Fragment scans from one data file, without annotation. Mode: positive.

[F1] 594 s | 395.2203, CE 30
{349.1880 : 1000, 331.1773 : 790, 189.0056 : 599, 174.9899 : 522, 367.1985 : 393, 197.2012 : 389, 177.0054 : 381, 116.9721 : 363, 173.0106 : 314, 372.2040 : 299, 377.3520 : 249, 116.9846 : 242, 131.0002 : 218, 354.1933 : 211, 191.0211 : 209, 313.1662 : 202, 203.0211 : 201, 157.0157 : 179, 187.0262 : 170, 145.0157 : 169, 209.2030 : 162, 158.9950 : 156}

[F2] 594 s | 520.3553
{520.3553 : 1000}

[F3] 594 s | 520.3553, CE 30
{363.1714 : 1000, 475.2962 : 911, 520.3538 : 890, 419.2339 : 744, 251.0467 : 743, 307.1084 : 645, 520.3570 : 606, 251.0482 : 563, 363.1726 : 493, 491.0685 : 448, 419.2362 : 435, 499.0782 : 408, 348.8008 : 407, 338.2209 : 402, 382.1692 : 392, 276.8779 : 388, 347.1411 : 385, 309.7670 : 385, 475.2937 : 384, 499.1187 : 384, 153.0561 : 380, 491.0289 : 378}

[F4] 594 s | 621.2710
{621.2709 : 1000}

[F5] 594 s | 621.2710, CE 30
{621.2704 : 1000, 561.2499 : 308, 533.2528 : 143, 593.2742 : 121, 533.2551 : 103, 474.2035 : 68, 474.2010 : 61, 445.2032 : 56, 532.2493 : 54, 465.9025 : 54, 146.8159 : 53, 305.1920 : 53, 304.0858 : 53, 475.2148 : 53, 216.7714 : 53, 80.9021 : 52, 447.2163 : 51, 453.1595 : 51, 265.2206 : 50, 209.2023 : 50, 300.3230 : 48, 269.0223 : 47}

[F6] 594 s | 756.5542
{756.5543 : 1000}

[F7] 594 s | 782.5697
{782.5698 : 1000}

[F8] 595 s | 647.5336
{647.5334 : 1000}

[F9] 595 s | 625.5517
{625.5520 : 1000}

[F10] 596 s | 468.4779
{468.4779 : 1000}

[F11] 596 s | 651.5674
{651.5674 : 1000}

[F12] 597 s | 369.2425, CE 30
{57.0706 : 1000, 313.1794 : 803, 257.1169 : 773, 201.0546 : 292, 284.8141 : 180, 284.2996 : 144, 181.1835 : 142, 230.9836 : 140, 244.9447 : 136, 73.0039 : 127, 203.0837 : 124, 179.8428 : 123, 237.8807 : 123, 234.1228 : 116}

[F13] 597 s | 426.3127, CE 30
{370.2499 : 1000, 314.1872 : 435, 243.1016 : 229, 299.1639 : 212, 355.2260 : 156, 258.1249 : 124, 57.0706 : 63, 179.1850 : 47, 419.3909 : 47, 209.2060 : 47, 209.2011 : 47, 259.7791 : 45, 113.0598 : 44, 62.9251 : 44, 107.9168 : 43, 294.1725 : 43, 72.0869 : 42, 421.3977 : 42, 224.0079 : 42, 265.7380 : 41, 62.9062 : 41, 104.0995 : 41}

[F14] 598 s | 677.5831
{677.5832 : 1000}

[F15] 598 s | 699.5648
{699.5646 : 1000}

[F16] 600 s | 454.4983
{454.4983 : 1000}

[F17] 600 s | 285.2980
{284.2949 : 1000, 285.2976 : 200}

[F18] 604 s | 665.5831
{665.5831 : 1000}

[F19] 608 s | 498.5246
{498.5246 : 1000}

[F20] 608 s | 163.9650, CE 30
{131.9742 : 1000, 113.9639 : 650, 72.9377 : 461, 90.9482 : 193, 122.0680 : 152, 140.9840 : 117, 55.9349 : 115, 139.0573 : 103, 61.0323 : 100, 115.9509 : 99, 71.9299 : 99, 69.8797 : 96, 84.9316 : 96, 56.9946 : 95, 80.0497 : 94, 72.0966 : 94, 135.0911 : 91, 68.9632 : 91, 157.9541 : 90, 83.8892 : 90, 88.0331 : 90, 117.1093 : 89}

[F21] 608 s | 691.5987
{691.5987 : 1000}

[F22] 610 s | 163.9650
{161.9696 : 1000, 163.9650 : 406, 158.9641 : 313, 159.9692 : 157}

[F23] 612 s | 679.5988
{679.5988 : 1000}

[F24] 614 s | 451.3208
{451.3208 : 1000}

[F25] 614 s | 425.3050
{425.3050 : 1000}

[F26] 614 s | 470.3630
{470.3629 : 1000}

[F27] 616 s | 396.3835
{396.3836 : 1000}

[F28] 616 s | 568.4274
{568.4274 : 1000}

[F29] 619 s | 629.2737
{629.2736 : 1000}

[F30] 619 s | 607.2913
{607.2911 : 1000, 606.2842 : 372}
